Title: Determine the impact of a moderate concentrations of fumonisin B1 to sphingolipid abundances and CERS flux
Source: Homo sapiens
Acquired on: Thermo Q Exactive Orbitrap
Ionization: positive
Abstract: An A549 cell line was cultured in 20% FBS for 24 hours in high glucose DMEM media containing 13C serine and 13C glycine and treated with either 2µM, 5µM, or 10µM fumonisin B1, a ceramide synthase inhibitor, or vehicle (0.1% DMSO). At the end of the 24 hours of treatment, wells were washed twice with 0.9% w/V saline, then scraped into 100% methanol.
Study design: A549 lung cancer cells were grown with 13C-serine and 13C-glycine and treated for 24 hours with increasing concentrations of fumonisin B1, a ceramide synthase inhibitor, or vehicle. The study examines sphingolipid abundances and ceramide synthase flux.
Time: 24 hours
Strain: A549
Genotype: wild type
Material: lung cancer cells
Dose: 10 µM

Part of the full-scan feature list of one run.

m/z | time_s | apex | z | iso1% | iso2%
834.374 | 729 | 3.7e5 | - | - | -
807.573 | 729 | 3.4e5 | - | - | -
707.542 | 729 | 3.3e5 | - | - | -
886.633 | 730 | 1.1e6 | 1 | 75 | 26
1604.160 | 730 | 6.1e5 | 1 | 116 | -
1565.123 | 730 | 5.9e5 | - | - | -
1546.114 | 730 | 3.6e5 | 1 | 77 | -
1506.183 | 731 | 1.2e6 | 1 | 118 | -
495.569 | 731 | 8.8e5 | - | - | -
559.518 | 731 | 7.2e5 | - | - | -
1480.166 | 731 | 7.1e5 | - | - | -
1608.180 | 731 | 4.5e5 | - | - | -
1548.132 | 731 | 2.6e5 | - | - | -
1583.171 | 731 | 8.0e5 | - | - | -
1526.147 | 731 | 3.7e5 | - | - | -
321.174 | 731 | 3.3e5 | - | - | -
1523.176 | 732 | 6.5e5 | 1 | 72 | -
680.550 | 732 | 4.4e5 | - | - | -
1501.101 | 732 | 2.5e5 | - | - | -
653.551 | 732 | 1.4e6 | 1 | 64 | -
1539.207 | 732 | 8.4e5 | 1 | 78 | 52
757.557 | 732 | 6.4e5 | - | - | -
1503.112 | 732 | 5.8e5 | - | - | -
816.551 | 732 | 5.7e5 | - | - | -
1590.230 | 732 | 5.2e5 | - | - | -
1514.961 | 732 | 5.1e5 | - | - | -
1536.137 | 732 | 3.1e5 | - | - | -
1565.226 | 733 | 1.4e6 | 1 | 86 | 36
801.647 | 733 | 9.5e5 | 1 | 48 | -
1499.216 | 733 | 8.2e5 | 1 | 69 | -
806.606 | 733 | 7.3e5 | - | - | -
1494.185 | 733 | 7.1e5 | 1 | 109 | 73
754.537 | 733 | 6.9e5 | - | - | -
1511.179 | 733 | 6.9e5 | - | - | -
1586.208 | 733 | 6.6e5 | 1 | 105 | -
1610.210 | 733 | 6.4e5 | 1 | 151 | -
1615.240 | 733 | 6.3e5 | 1 | 96 | -
884.674 | 733 | 6.1e5 | 1 | 60 | -
1542.144 | 733 | 5.6e5 | - | - | -
1512.953 | 733 | 4.8e5 | - | - | -
1551.198 | 733 | 4.1e5 | - | - | -
1649.230 | 733 | 4.0e5 | - | - | -
1509.156 | 733 | 3.3e5 | - | - | -
1592.245 | 733 | 8.0e5 | - | - | -
1530.186 | 733 | 7.3e5 | - | - | -
818.558 | 733 | 5.8e5 | - | - | -
1558.258 | 733 | 5.4e5 | 1 | 71 | -
1501.140 | 733 | 4.8e5 | - | - | -
1513.189 | 733 | 4.4e5 | - | - | -
678.543 | 733 | 3.7e5 | - | - | -
1464.176 | 733 | 3.2e5 | - | - | -
874.572 | 733 | 2.1e5 | - | - | -
809.653 | 734 | 1.4e6 | 1 | 59 | -
1514.147 | 734 | 8.7e5 | - | - | -
1553.226 | 734 | 8.5e5 | 1 | 108 | 54
1523.218 | 734 | 5.2e5 | 1 | 98 | -
1519.190 | 734 | 5.0e5 | - | - | -
1517.215 | 734 | 3.3e5 | - | - | -
817.555 | 734 | 3.2e5 | - | - | -
1555.187 | 734 | 2.6e5 | - | - | -
764.560 | 734 | 1.4e6 | 1 | 45 | -
586.528 | 734 | 3.7e5 | - | - | -
1437.104 | 734 | 3.5e5 | - | - | -
1484.181 | 734 | 3.2e5 | - | - | -
852.514 | 734 | 2.5e5 | - | - | -
828.642 | 735 | 1.1e6 | - | - | -
1531.189 | 735 | 9.5e5 | 1 | 107 | 88
1472.098 | 735 | 9.3e5 | 1 | 91 | 78
1556.200 | 735 | 7.9e5 | 1 | 81 | -
1428.076 | 735 | 6.8e5 | 1 | 92 | 64
1435.095 | 735 | 3.7e5 | - | - | -
783.288 | 735 | 3.1e5 | - | - | -
1471.135 | 735 | 2.6e5 | - | - | -
811.658 | 735 | 1.3e6 | - | - | -
1476.139 | 735 | 1.1e6 | 1 | 82 | 65
1462.122 | 735 | 8.5e5 | 1 | 99 | 93
1513.140 | 735 | 6.6e5 | - | - | -
1439.122 | 735 | 6.1e5 | 1 | 91 | 71
1641.572 | 735 | 3.6e5 | - | - | -
1446.087 | 735 | 3.5e5 | - | - | -
874.633 | 735 | 3.4e5 | - | - | -
1582.214 | 735 | 3.1e5 | - | - | -
807.572 | 735 | 2.9e5 | - | - | -
1481.171 | 736 | 1.5e6 | 1 | 71 | 44
1489.140 | 736 | 1.0e6 | 1 | 83 | -
1436.101 | 736 | 5.8e5 | - | - | -
802.576 | 736 | 5.1e5 | - | - | -
846.622 | 736 | 4.4e5 | - | - | -
1641.255 | 736 | 3.4e5 | - | - | -
1490.187 | 736 | 9.2e5 | 1 | 55 | -
1454.097 | 736 | 8.7e5 | 1 | 97 | 72
1636.618 | 736 | 7.9e5 | 1 | 69 | -
364.261 | 736 | 7.5e5 | - | - | -
1619.590 | 736 | 6.9e5 | 1 | 64 | -
339.289 | 736 | 6.2e5 | - | - | -
1520.198 | 736 | 6.1e5 | 1 | 85 | -
1446.129 | 736 | 5.9e5 | 1 | 103 | -
1525.231 | 736 | 5.5e5 | 1 | 86 | -
462.298 | 736 | 4.6e5 | - | - | -
958.880 | 736 | 4.4e5 | - | - | -
1427.067 | 736 | 4.0e5 | - | - | -
1503.155 | 736 | 3.7e5 | - | - | -
1431.091 | 736 | 3.0e5 | - | - | -
596.470 | 736 | 2.9e5 | - | - | -
1448.142 | 737 | 1.5e6 | 1 | 95 | 57
827.664 | 737 | 9.9e5 | 1 | 50 | -
1757.541 | 737 | 7.9e5 | 1 | 74 | -
903.821 | 737 | 6.5e5 | 1 | 46 | -
865.642 | 737 | 6.1e5 | - | - | -
954.840 | 737 | 6.0e5 | - | - | -
835.488 | 737 | 3.9e5 | - | - | -
503.431 | 737 | 3.8e5 | - | - | -
788.333 | 737 | 3.6e5 | - | - | -
1496.147 | 737 | 3.2e5 | - | - | -
1447.092 | 737 | 2.8e5 | - | - | -
334.186 | 737 | 2.3e5 | - | - | -
646.582 | 737 | 6.8e5 | - | - | -
808.622 | 737 | 5.5e5 | 1 | 70 | -
661.614 | 737 | 4.4e5 | - | - | -
889.322 | 737 | 3.9e5 | - | - | -
532.466 | 737 | 3.4e5 | - | - | -
884.614 | 738 | 8.0e5 | 1 | 68 | -
797.653 | 738 | 7.6e5 | - | - | -
1502.152 | 738 | 5.1e5 | - | - | -
696.650 | 738 | 4.1e5 | - | - | -
517.447 | 738 | 4.0e5 | - | - | -
953.837 | 738 | 1.5e6 | - | - | -
1499.162 | 738 | 6.5e5 | - | - | -
756.635 | 738 | 5.5e5 | - | - | -
1458.113 | 738 | 3.3e5 | - | - | -
847.625 | 738 | 2.9e5 | - | - | -
1608.231 | 738 | 2.4e5 | - | - | -
1492.204 | 739 | 1.3e6 | 1 | 89 | 32
1221.347 | 739 | 9.3e5 | 1 | 107 | 62
563.540 | 739 | 9.2e5 | 1 | 41 | -
1558.216 | 739 | 8.3e5 | 1 | 117 | -
617.551 | 739 | 7.8e5 | 1 | 57 | -
1220.347 | 739 | 6.3e5 | - | - | -
846.639 | 739 | 4.6e5 | - | - | -
1478.094 | 739 | 4.1e5 | - | - | -
1514.987 | 739 | 3.8e5 | 1 | 92 | -
338.341 | 739 | 3.3e5 | - | - | -
891.821 | 739 | 2.9e5 | - | - | -
1624.224 | 739 | 2.5e5 | - | - | -
630.554 | 739 | 1.2e6 | 1 | 25 | -
784.561 | 739 | 5.1e5 | 1 | 66 | -
489.416 | 739 | 4.7e5 | - | - | -
798.657 | 739 | 4.0e5 | - | - | -
1496.958 | 739 | 3.8e5 | - | - | -
536.166 | 739 | 2.9e5 | - | - | -
1546.218 | 740 | 3.8e5 | 1 | 102 | -
1565.171 | 740 | 3.5e5 | - | - | -
934.881 | 740 | 3.4e5 | - | - | -
1498.964 | 740 | 2.6e5 | - | - | -
704.561 | 740 | 1.1e6 | - | - | -
912.648 | 740 | 9.0e5 | 1 | 71 | -
635.540 | 740 | 8.6e5 | 1 | 59 | -
1733.601 | 740 | 8.1e5 | 1 | 61 | -
1544.725 | 740 | 6.5e5 | 1 | 85 | -
1540.773 | 740 | 4.1e5 | - | - | -
1524.171 | 740 | 3.6e5 | - | - | -
1508.199 | 741 | 1.3e6 | 1 | 84 | 57
792.553 | 741 | 1.1e6 | - | - | -
849.634 | 741 | 6.8e5 | - | - | -
1465.137 | 741 | 5.5e5 | - | - | -
1750.628 | 741 | 4.9e5 | 1 | 80 | -
1755.581 | 741 | 4.0e5 | 1 | 83 | -
781.620 | 741 | 3.2e5 | - | - | -
1475.162 | 741 | 2.7e5 | - | - | -
850.634 | 742 | 1.3e6 | - | - | -
1574.210 | 742 | 8.9e5 | 1 | 85 | -
767.632 | 742 | 7.3e5 | 1 | 44 | -
1589.172 | 742 | 4.0e5 | - | - | -
1563.211 | 742 | 3.9e5 | - | - | -
1532.157 | 742 | 3.6e5 | - | - | -
1502.087 | 742 | 3.3e5 | - | - | -
1525.197 | 742 | 1.4e6 | 1 | 54 | -
579.535 | 742 | 1.4e6 | 1 | 57 | -
1409.054 | 742 | 1.3e6 | 1 | 92 | 44
1558.742 | 742 | 9.1e5 | 1 | 102 | -
1475.064 | 742 | 8.4e5 | 1 | 81 | -
702.413 | 742 | 8.1e5 | - | - | -
912.267 | 742 | 7.7e5 | - | - | -
1447.030 | 742 | 6.6e5 | 1 | 109 | -
1522.176 | 742 | 5.8e5 | 1 | 102 | -
1553.785 | 743 | 1.3e6 | 1 | 55 | 30
1536.759 | 743 | 1.3e6 | 1 | 103 | 48
934.369 | 743 | 1.2e6 | 1 | 35 | -
1747.618 | 743 | 9.3e5 | 1 | 76 | -
1491.156 | 743 | 7.8e5 | 1 | 70 | -
1539.156 | 743 | 7.0e5 | - | - | -
694.496 | 743 | 5.2e5 | - | - | -
1536.136 | 743 | 5.1e5 | - | - | -
742.537 | 743 | 4.9e5 | - | - | -
1548.127 | 743 | 3.7e5 | 1 | 97 | -
1383.956 | 743 | 3.2e5 | - | - | -
587.540 | 743 | 1.3e6 | 1 | 46 | -
383.141 | 743 | 1.2e6 | - | - | -
800.557 | 743 | 1.1e6 | 1 | 62 | -
1512.139 | 743 | 8.2e5 | - | - | -
1496.103 | 743 | 4.7e5 | - | - | -
1500.167 | 743 | 4.5e5 | - | - | -
1423.035 | 743 | 4.1e5 | 1 | 98 | -
891.657 | 743 | 2.8e5 | - | - | -
740.559 | 744 | 1.5e6 | - | - | -
775.631 | 744 | 8.8e5 | - | - | -
766.613 | 744 | 8.1e5 | - | - | -
1498.159 | 744 | 6.7e5 | - | - | -
1435.069 | 744 | 5.9e5 | 1 | 87 | -
1556.202 | 744 | 5.8e5 | - | - | -
1534.212 | 744 | 5.8e5 | 1 | 89 | -
910.631 | 744 | 4.7e5 | - | - | -
842.604 | 744 | 4.6e5 | - | - | -
821.589 | 744 | 4.2e5 | - | - | -
1457.053 | 744 | 4.1e5 | - | - | -
1582.217 | 744 | 3.4e5 | - | - | -
552.318 | 744 | 3.2e5 | - | - | -
701.410 | 744 | 1.5e6 | - | - | -
816.692 | 744 | 1.3e6 | 1 | 55 | -
683.490 | 744 | 1.1e6 | - | - | -
1134.789 | 744 | 1.0e6 | 1 | 66 | 43
816.588 | 744 | 9.1e5 | 1 | 79 | -
1538.152 | 744 | 7.6e5 | - | - | -
1363.857 | 744 | 6.1e5 | 1 | 84 | -
667.449 | 744 | 5.3e5 | - | - | -
1537.140 | 744 | 4.5e5 | - | - | -
1546.262 | 744 | 4.1e5 | 1 | 127 | -
558.510 | 745 | 1.0e6 | 1 | 42 | -
392.292 | 745 | 8.2e5 | - | - | -
1415.008 | 745 | 7.7e5 | 1 | 122 | 95
495.233 | 745 | 6.0e5 | - | - | -
796.524 | 745 | 5.3e5 | - | - | -
886.690 | 745 | 4.5e5 | - | - | -
1503.095 | 745 | 3.0e5 | - | - | -
313.274 | 745 | 3.0e5 | - | - | -
523.473 | 745 | 1.5e6 | 1 | 36 | -
1480.111 | 745 | 9.1e5 | 1 | 112 | -
820.586 | 745 | 7.9e5 | - | - | -
1526.093 | 745 | 6.7e5 | 1 | 92 | 101
793.703 | 745 | 6.1e5 | - | - | -
637.556 | 745 | 3.8e5 | - | - | -
506.443 | 745 | 3.1e5 | - | - | -
321.174 | 745 | 2.8e5 | - | - | -
612.181 | 745 | 2.6e5 | - | - | -
860.615 | 746 | 1.3e6 | - | - | -
1262.058 | 746 | 9.3e5 | 1 | 111 | -
1522.118 | 746 | 8.7e5 | 1 | 101 | -
784.621 | 746 | 7.7e5 | 1 | 59 | -
807.635 | 746 | 7.1e5 | - | - | -
1564.167 | 746 | 6.9e5 | 1 | 102 | -
1590.182 | 746 | 5.2e5 | - | - | -
598.604 | 746 | 4.9e5 | - | - | -
361.274 | 746 | 4.5e5 | - | - | -
808.621 | 746 | 4.2e5 | - | - | -
852.638 | 746 | 2.9e5 | - | - | -
580.594 | 746 | 7.5e5 | - | - | -
1563.155 | 746 | 3.7e5 | - | - | -
928.833 | 746 | 2.6e5 | - | - | -
621.592 | 747 | 1.1e6 | 1 | 54 | -
624.236 | 747 | 9.3e5 | 1 | 45 | -
563.589 | 747 | 8.0e5 | - | - | -
532.440 | 747 | 5.9e5 | - | - | -
1520.104 | 747 | 4.3e5 | 1 | 97 | -
810.315 | 747 | 4.0e5 | - | - | -
1519.185 | 747 | 2.9e5 | - | - | -
537.395 | 747 | 2.8e5 | - | - | -
794.556 | 747 | 7.4e5 | - | - | -
515.413 | 747 | 6.8e5 | - | - | -
793.555 | 747 | 4.4e5 | - | - | -
1562.241 | 747 | 4.2e5 | - | - | -
1473.047 | 747 | 4.1e5 | 1 | 77 | -
888.327 | 747 | 3.4e5 | - | - | -
1451.064 | 748 | 1.5e6 | 1 | 107 | 43
1600.223 | 748 | 1.0e6 | 1 | 92 | -
1532.156 | 748 | 4.4e5 | 1 | 79 | -
371.315 | 748 | 4.0e5 | - | - | -
551.551 | 748 | 3.2e5 | - | - | -
1410.205 | 748 | 3.1e5 | - | - | -
1508.162 | 748 | 5.3e5 | 1 | 119 | 102
1387.221 | 748 | 4.2e5 | 1 | 98 | -
816.668 | 748 | 3.6e5 | - | - | -
736.612 | 748 | 2.9e5 | - | - | -
1584.236 | 749 | 1.0e6 | 1 | 82 | 54
1626.243 | 749 | 9.3e5 | - | - | -
1560.233 | 749 | 6.8e5 | 1 | 123 | -
1514.114 | 749 | 6.5e5 | - | - | -
1475.123 | 749 | 4.0e5 | 1 | 139 | 96
1570.193 | 749 | 3.8e5 | - | - | -
827.576 | 749 | 1.4e6 | 1 | 28 | -
1516.124 | 749 | 1.3e6 | 1 | 115 | -
613.556 | 749 | 1.0e6 | 1 | 40 | -
1556.160 | 749 | 9.5e5 | 1 | 100 | -
1544.191 | 749 | 9.5e5 | 1 | 68 | -
1548.193 | 749 | 9.4e5 | 1 | 81 | -
1526.144 | 749 | 7.9e5 | 1 | 65 | 41
846.670 | 749 | 6.1e5 | - | - | -
784.527 | 749 | 3.5e5 | - | - | -
736.577 | 749 | 3.0e5 | - | - | -
1598.208 | 750 | 5.4e5 | 1 | 153 | -
892.602 | 750 | 4.7e5 | - | - | -
751.526 | 750 | 4.7e5 | - | - | -
815.664 | 750 | 4.2e5 | - | - | -
800.108 | 750 | 4.2e5 | - | - | -
1566.186 | 750 | 8.7e5 | 1 | 111 | 82
1627.247 | 750 | 8.0e5 | 1 | 71 | -
1586.203 | 750 | 7.4e5 | 1 | 65 | 52
1515.116 | 750 | 6.7e5 | - | - | -
1546.164 | 750 | 4.3e5 | 1 | 68 | -
766.692 | 750 | 3.5e5 | - | - | -
802.566 | 750 | 3.5e5 | - | - | -
392.192 | 751 | 8.6e5 | - | - | -
655.566 | 751 | 8.4e5 | 1 | 51 | -
1584.189 | 751 | 5.7e5 | - | - | -
912.706 | 751 | 4.5e5 | - | - | -
893.779 | 751 | 4.4e5 | - | - | -
1559.234 | 751 | 2.4e5 | - | - | -
904.825 | 751 | 2.4e5 | - | - | -
786.533 | 751 | 2.1e5 | - | - | -
793.631 | 751 | 3.7e5 | - | - | -
988.730 | 751 | 2.9e5 | - | - | -
808.667 | 751 | 2.5e5 | - | - | -
1564.216 | 752 | 5.6e5 | 1 | 39 | -
1544.150 | 752 | 5.1e5 | 1 | 66 | -
934.881 | 752 | 3.3e5 | - | - | -
378.212 | 752 | 3.1e5 | - | - | -
771.562 | 753 | 1.2e6 | - | - | -
818.568 | 753 | 4.2e5 | 1 | 48 | -
1585.194 | 753 | 4.1e5 | - | - | -
738.542 | 753 | 2.8e5 | - | - | -
1599.279 | 753 | 2.8e5 | 1 | 132 | 73
575.540 | 753 | 2.8e5 | - | - | -
703.576 | 753 | 2.3e5 | - | - | -
812.603 | 753 | 1.2e6 | - | - | -
764.664 | 753 | 3.9e5 | - | - | -
1522.167 | 753 | 2.8e5 | - | - | -
940.834 | 753 | 2.4e5 | - | - | -
802.349 | 754 | 1.3e6 | 1 | 40 | -
589.481 | 754 | 7.5e5 | - | - | -
847.642 | 754 | 1.9e5 | - | - | -
1602.243 | 754 | 1.3e6 | 1 | 105 | 56
761.654 | 754 | 9.9e5 | - | - | -
1562.202 | 754 | 8.0e5 | 1 | 70 | -
876.649 | 754 | 4.0e5 | - | - | -
819.375 | 754 | 3.9e5 | - | - | -
910.631 | 754 | 2.0e5 | - | - | -
628.539 | 754 | 1.7e5 | - | - | -
766.575 | 755 | 1.2e6 | - | - | -
762.657 | 755 | 8.9e5 | - | - | -
782.599 | 755 | 8.5e5 | 1 | 47 | -
763.661 | 755 | 8.1e5 | - | - | -
840.708 | 755 | 3.9e5 | - | - | -
639.572 | 755 | 2.6e5 | - | - | -
1052.866 | 755 | 2.5e5 | 1 | 75 | -
832.585 | 755 | 2.3e5 | - | - | -
792.541 | 755 | 2.0e5 | - | - | -
391.284 | 755 | 1.9e5 | - | - | -
721.559 | 755 | 1.9e5 | - | - | -
954.841 | 755 | 1.6e5 | - | - | -
844.620 | 755 | 4.4e5 | 1 | 60 | -
1582.175 | 755 | 2.9e5 | 1 | 87 | -
867.658 | 755 | 2.5e5 | - | - | -
687.201 | 755 | 2.2e5 | - | - | -
778.333 | 755 | 2.2e5 | - | - | -
311.258 | 755 | 1.9e5 | - | - | -
753.645 | 755 | 1.8e5 | - | - | -
800.644 | 755 | 1.6e5 | - | - | -
794.569 | 756 | 1.5e6 | 1 | 55 | -
852.589 | 756 | 9.2e5 | 1 | 50 | -
1629.262 | 756 | 3.8e5 | - | - | -
517.447 | 756 | 2.9e5 | - | - | -
994.717 | 756 | 2.7e5 | 1 | 84 | -
868.558 | 756 | 2.7e5 | - | - | -
941.838 | 756 | 2.6e5 | - | - | -
743.579 | 756 | 2.5e5 | - | - | -
703.658 | 756 | 2.4e5 | - | - | -
782.285 | 756 | 2.2e5 | - | - | -
896.294 | 756 | 1.9e5 | - | - | -
877.652 | 756 | 1.8e5 | - | - | -
895.578 | 756 | 1.7e5 | - | - | -
791.538 | 756 | 1.6e5 | - | - | -
624.237 | 756 | 1.4e5 | - | - | -
658.541 | 756 | 9.4e5 | 1 | 45 | -
972.736 | 756 | 8.8e5 | 1 | 60 | 28
590.484 | 756 | 3.1e5 | - | - | -
816.553 | 756 | 2.3e5 | - | - | -
832.622 | 756 | 1.7e5 | - | - | -
313.274 | 757 | 4.0e5 | - | - | -
848.615 | 757 | 3.2e5 | 1 | 53 | -
884.807 | 757 | 2.9e5 | - | - | -
831.664 | 757 | 2.7e5 | - | - | -
641.514 | 757 | 2.5e5 | - | - | -
785.627 | 757 | 2.1e5 | - | - | -
756.553 | 757 | 2.1e5 | - | - | -
963.916 | 757 | 1.8e5 | - | - | -
1029.869 | 757 | 1.7e5 | - | - | -
780.554 | 757 | 1.7e5 | - | - | -
563.577 | 757 | 1.5e5 | - | - | -
541.408 | 757 | 1.3e5 | - | - | -
998.246 | 757 | 3.7e5 | - | - | -
806.570 | 757 | 3.3e5 | - | - | -
